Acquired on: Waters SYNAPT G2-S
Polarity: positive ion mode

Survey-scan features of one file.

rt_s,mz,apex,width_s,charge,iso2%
674,506.187,4.4e2,18,-,-
675,612.555,1.4e3,7,-,-
675,557.406,5.4e2,13,-,-
675,731.519,5.1e2,11,-,-
675,675.517,5.1e2,41,-,-
675,689.531,4.7e2,27,1,-
675,614.484,4.6e2,47,-,-
675,635.495,4.4e2,14,-,-
676,708.561,2.7e3,5,1,-
676,464.351,1.3e3,4,-,-
676,448.375,1.1e3,4,-,-
676,527.246,3.7e2,25,-,-
676,758.232,3.6e2,12,-,-
677,580.514,8.0e2,6,-,-
677,121.040,3.9e2,49,-,-
679,621.448,1.1e3,21,1,26
679,705.505,1.1e3,30,1,-
679,719.524,1.0e3,19,-,-
679,691.491,7.2e2,15,-,-
679,605.476,5.8e2,19,-,-
679,787.615,5.1e2,32,-,-
679,600.520,4.9e2,6,-,-
679,717.497,4.9e2,8,-,-
679,918.703,4.8e2,19,-,-
679,797.663,4.5e2,20,-,-
679,891.665,4.4e2,16,-,-
679,698.592,4.2e2,27,-,-
679,695.594,3.9e2,12,-,-
679,776.582,3.8e2,12,-,-
680,556.397,7.4e2,9,-,-
680,990.776,3.9e2,23,-,-
681,383.316,2.1e3,10,-,-
681,538.362,5.7e2,7,-,-
681,731.577,4.1e2,46,-,-
681,737.640,4.0e2,8,-,-
681,788.628,3.9e2,7,-,-
681,701.530,3.8e2,5,-,-
681,215.126,3.8e2,20,-,-
682,577.444,4.7e3,8,1,-
682,572.488,3.3e3,8,1,-
682,605.469,5.5e2,5,-,-
682,776.629,4.0e2,15,-,-
683,664.536,1.6e3,5,1,-
683,733.526,7.9e2,12,-,-
683,700.571,7.0e2,11,-,-
683,727.545,4.6e2,34,-,-
683,363.310,3.8e2,64,-,-
684,693.530,2.7e3,12,2,-
684,826.633,5.8e2,5,-,-
684,144.983,5.5e2,17,-,-
684,512.415,4.2e2,43,-,-
684,594.453,3.6e2,10,-,-
685,626.660,2.8e3,20,1,14
685,870.645,5.5e2,27,-,-
685,700.524,4.3e2,11,1,-
685,610.183,3.9e2,93,-,-
685,334.338,3.9e2,14,-,-
686,689.482,6.2e2,23,-,-
686,313.187,3.9e2,8,-,-
687,485.302,4.4e3,4,1,-
687,469.328,3.1e3,4,-,-
687,495.266,7.7e2,4,1,-
687,489.286,7.4e2,77,-,-
687,645.461,7.3e2,13,-,-
687,721.507,7.1e2,9,-,-
687,536.612,5.7e2,15,-,-
687,689.528,5.3e2,12,-,-
687,552.332,4.4e2,5,-,-
687,484.254,4.3e2,33,-,-
687,680.485,4.2e2,8,-,-
687,921.738,4.0e2,7,-,-
687,681.489,3.9e2,9,-,-
688,685.435,8.3e3,7,1,11
688,607.391,1.1e3,8,1,-
688,731.493,1.1e3,9,-,-
688,551.330,6.8e2,7,-,-
688,439.194,6.4e2,19,-,-
688,350.254,6.3e2,115,-,-
688,864.681,5.2e2,17,-,-
688,708.511,4.6e2,6,-,-
688,173.078,4.6e2,104,-,-
688,301.075,4.4e2,74,-,-
688,736.539,4.2e2,5,-,-
688,738.558,3.9e2,8,-,-
689,826.623,8.7e2,15,-,-
689,731.521,4.9e2,13,-,-
689,896.765,4.5e2,29,-,-
689,820.561,3.8e2,75,-,-
690,566.389,7.2e2,34,-,-
690,395.167,7.1e2,80,-,-
690,236.168,5.2e2,44,-,-
690,665.387,4.7e2,17,-,-
690,748.561,4.2e2,9,-,-
690,692.494,4.1e2,22,-,-
690,418.264,3.8e2,37,-,-
692,620.509,1.3e3,4,-,-
692,601.434,8.2e2,52,-,-
692,814.589,6.1e2,68,-,-
692,499.318,6.0e2,15,-,-
692,194.117,3.7e2,45,-,-
